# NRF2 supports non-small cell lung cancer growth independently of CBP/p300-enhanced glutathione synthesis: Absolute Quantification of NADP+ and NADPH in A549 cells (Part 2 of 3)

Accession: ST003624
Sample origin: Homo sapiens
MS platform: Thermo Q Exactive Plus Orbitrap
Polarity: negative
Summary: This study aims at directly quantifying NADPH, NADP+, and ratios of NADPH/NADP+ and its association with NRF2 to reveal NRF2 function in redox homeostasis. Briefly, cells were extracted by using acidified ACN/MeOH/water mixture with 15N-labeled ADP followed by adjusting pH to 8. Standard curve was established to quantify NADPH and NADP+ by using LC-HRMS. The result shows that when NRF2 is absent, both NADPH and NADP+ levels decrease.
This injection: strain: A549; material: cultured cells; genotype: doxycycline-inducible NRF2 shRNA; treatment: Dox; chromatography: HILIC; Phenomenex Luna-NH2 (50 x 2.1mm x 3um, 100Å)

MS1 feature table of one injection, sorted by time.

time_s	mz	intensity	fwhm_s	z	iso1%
40	688.946	3.0e5	2	-	-
40	661.043	3.0e5	2	-	-
40	389.116	2.9e5	2	-	-
40	770.949	2.9e5	2	-	-
40	241.092	2.4e5	5	-	-
40	623.065	2.3e5	3	-	-
40	576.953	2.0e5	3	-	-
41	360.990	1.8e6	7	-	-
41	489.049	1.5e6	3	-	-
41	500.978	1.3e6	3	-	-
41	418.974	1.3e6	3	-	-
41	331.050	1.2e6	3	-	-
41	238.031	1.1e6	4	-	-
41	560.992	6.6e5	4	-	-
41	429.026	5.1e5	5	-	-
41	467.057	4.5e5	3	-	-
41	395.116	4.0e5	4	-	-
41	283.029	3.9e5	16	-	-
41	500.015	2.6e5	3	-	-
41	735.059	2.5e5	2	-	-
41	348.065	2.3e5	5	-	-
41	510.980	2.3e5	4	-	-
41	505.023	2.1e5	2	-	-
41	587.025	2.0e5	2	-	-
41	559.122	2.0e5	2	-	-
41	538.977	1.9e5	2	-	-
41	268.020	1.3e5	2	-	-
41	278.987	1.8e6	24	-	-
41	336.971	1.5e6	6	1	11
41	407.046	1.3e6	3	-	-
41	325.042	1.2e6	4	-	-
41	478.988	1.2e6	5	1	16
41	129.056	9.9e5	3	-	-
41	300.010	8.5e5	21	-	-
41	184.059	7.8e5	5	-	-
41	377.056	7.4e5	7	-	-
41	211.059	6.8e5	3	-	-
41	272.019	6.0e5	4	-	-
41	303.052	5.7e5	6	-	-
41	385.055	5.2e5	5	-	-
41	376.964	4.1e5	4	-	-
41	477.120	3.3e5	2	-	-
41	314.117	3.1e5	5	-	-
41	540.970	3.0e5	5	-	-
41	418.012	2.9e5	2	-	-
41	284.052	2.5e5	3	-	-
41	217.013	2.3e5	3	-	-
41	302.999	2.1e5	8	-	-
41	375.065	1.9e5	2	-	-
41	456.973	1.8e5	3	-	-
41	420.972	1.7e5	1	-	-
41	366.055	1.7e5	3	-	-
41	119.051	1.6e5	5	-	-
41	79.958	1.9e6	1	-	-
41	128.005	1.1e6	27	-	-
41	128.036	7.5e5	3	-	-
41	282.057	5.8e5	3	-	-
41	293.062	2.6e5	5	-	-
41	229.044	2.4e5	3	-	-
41	557.036	2.0e5	4	-	-
41	186.018	1.9e5	3	-	-
41	203.024	1.7e5	3	-	-
41	146.059	3.2e5	7	-	-
41	266.062	2.1e5	4	-	-
42	243.030	4.2e5	6	-	-
42	534.024	6.8e5	4	-	-
42	439.243	5.0e5	2	-	-
42	364.061	3.6e5	4	-	-
42	229.069	3.5e5	3	-	-
42	446.064	2.9e5	4	-	-
42	141.053	2.8e5	4	-	-
42	208.096	2.6e5	3	-	-
42	228.062	2.5e5	4	-	-
42	374.062	2.5e5	4	-	-
42	341.156	2.5e5	5	-	-
42	635.359	2.3e5	6	-	-
42	292.966	2.1e5	5	-	-
42	141.042	2.0e5	7	-	-
42	410.009	1.9e5	3	-	-
42	616.027	1.8e5	2	-	-
42	353.085	1.8e5	3	-	-
42	465.018	1.2e5	4	-	-
42	243.039	1.8e6	5	-	-
42	370.017	1.7e6	3	1	9
42	186.114	1.5e6	4	1	9
42	407.281	1.5e6	4	1	24
42	485.313	1.3e6	4	1	24
42	452.020	1.2e6	4	-	-
42	63.963	1.2e6	4	-	-
42	221.985	1.1e6	5	-	-
42	102.056	1.1e6	6	-	-
42	396.983	9.2e5	23	-	-
42	262.070	7.7e5	5	-	-
42	433.297	7.1e5	5	-	-
42	459.059	6.7e5	6	-	-
42	224.979	6.1e5	11	-	-
42	385.991	5.7e5	4	-	-
42	303.988	5.4e5	3	-	-
42	468.286	4.9e5	5	-	-
42	467.994	4.7e5	3	-	-
42	256.092	4.1e5	5	-	-
42	525.344	4.0e5	5	-	-
42	281.997	3.8e5	6	-	-
42	273.998	3.8e5	4	-	-
42	124.012	3.7e5	6	-	-
42	549.998	3.5e5	2	-	-
42	265.048	3.4e5	4	-	-
42	606.942	3.3e5	5	-	-
42	541.340	3.2e5	5	-	-
42	425.292	2.9e5	3	-	-
42	356.002	2.9e5	3	-	-
42	223.005	2.8e5	5	-	-
42	142.013	2.8e5	7	-	-
42	404.959	2.6e5	5	-	-
42	346.974	2.5e5	8	-	-
42	338.969	2.4e5	6	-	-
42	456.065	2.4e5	3	-	-
42	393.030	2.4e5	6	-	-
42	438.005	2.3e5	2	-	-
42	232.014	2.3e5	5	-	-
42	428.977	2.2e5	5	-	-
42	113.025	2.1e5	2	-	-
42	538.068	2.0e5	2	-	-
42	510.297	1.8e5	5	-	-
42	301.011	1.8e5	6	-	-
42	446.003	1.6e5	3	-	-
42	159.993	1.6e5	8	-	-
42	172.002	1.5e5	3	-	-
42	493.318	1.4e5	7	-	-
42	328.006	1.4e5	2	-	-
43	497.313	1.5e6	5	1	26
43	108.013	1.1e6	3	-	-
43	419.281	7.7e5	4	-	-
43	435.276	6.4e5	6	-	-
43	523.329	6.2e5	6	1	32
43	271.004	5.5e5	5	-	-
43	491.302	4.7e5	6	-	-
43	463.308	3.4e5	6	-	-
43	364.239	3.3e5	4	-	-
43	325.126	3.1e5	5	-	-
43	390.255	2.6e5	4	-	-
43	246.003	2.4e5	8	-	-
43	311.027	2.4e5	5	-	-
43	454.271	2.3e5	4	-	-
43	399.038	2.2e5	8	-	-
43	322.956	2.2e5	6	-	-
43	265.021	2.0e5	6	-	-
43	164.000	2.0e5	9	-	-
43	101.072	2.0e5	6	-	-
43	567.319	1.9e5	6	-	-
43	442.271	1.8e5	2	-	-
43	141.064	1.8e5	3	-	-
43	221.022	1.7e5	2	-	-
43	216.028	1.7e5	3	-	-
43	255.009	1.6e5	3	-	-
43	565.339	1.4e5	5	-	-
43	449.292	9.1e5	6	-	-
43	214.049	3.6e5	6	-	-
43	273.128	2.5e5	4	-	-
43	540.356	2.2e5	4	-	-
43	125.097	1.4e5	5	-	-
43	125.007	4.6e5	8	-	-
43	81.953	2.5e5	6	-	-
43	140.981	2.4e5	6	-	-
43	683.268	2.0e5	6	-	-
43	235.037	1.6e5	3	-	-
44	191.995	1.5e6	6	-	-
44	295.053	1.3e6	7	-	-
44	207.070	1.1e6	6	-	-
44	286.102	7.6e5	5	-	-
44	527.324	6.8e5	4	1	26
44	525.309	4.7e5	5	-	-
44	242.076	4.4e5	5	-	-
44	461.292	4.3e5	6	-	-
44	275.150	3.9e5	4	-	-
44	569.335	3.6e5	5	-	-
44	494.302	3.2e5	6	-	-
44	471.297	3.2e5	4	-	-
44	447.276	2.9e5	6	-	-
44	453.287	2.7e5	5	-	-
44	554.371	2.7e5	5	-	-
44	317.034	2.7e5	5	-	-
44	540.326	2.6e5	4	-	-
44	207.969	2.5e5	3	-	-
44	350.045	2.2e5	5	-	-
44	479.302	2.0e5	4	-	-
44	489.287	1.9e5	6	-	-
44	456.996	1.8e5	8	-	-
44	445.297	1.8e5	3	-	-
44	567.355	1.8e5	4	-	-
44	507.296	1.6e5	4	-	-
44	336.079	1.5e5	3	-	-
44	539.360	1.3e5	2	-	-
44	276.064	4.1e5	5	-	-
44	141.032	3.7e5	5	-	-
44	174.059	3.6e5	5	-	-
44	176.000	3.1e5	5	-	-
44	286.978	2.7e5	4	-	-
44	450.294	2.5e5	6	-	-
44	64.970	2.4e5	6	-	-
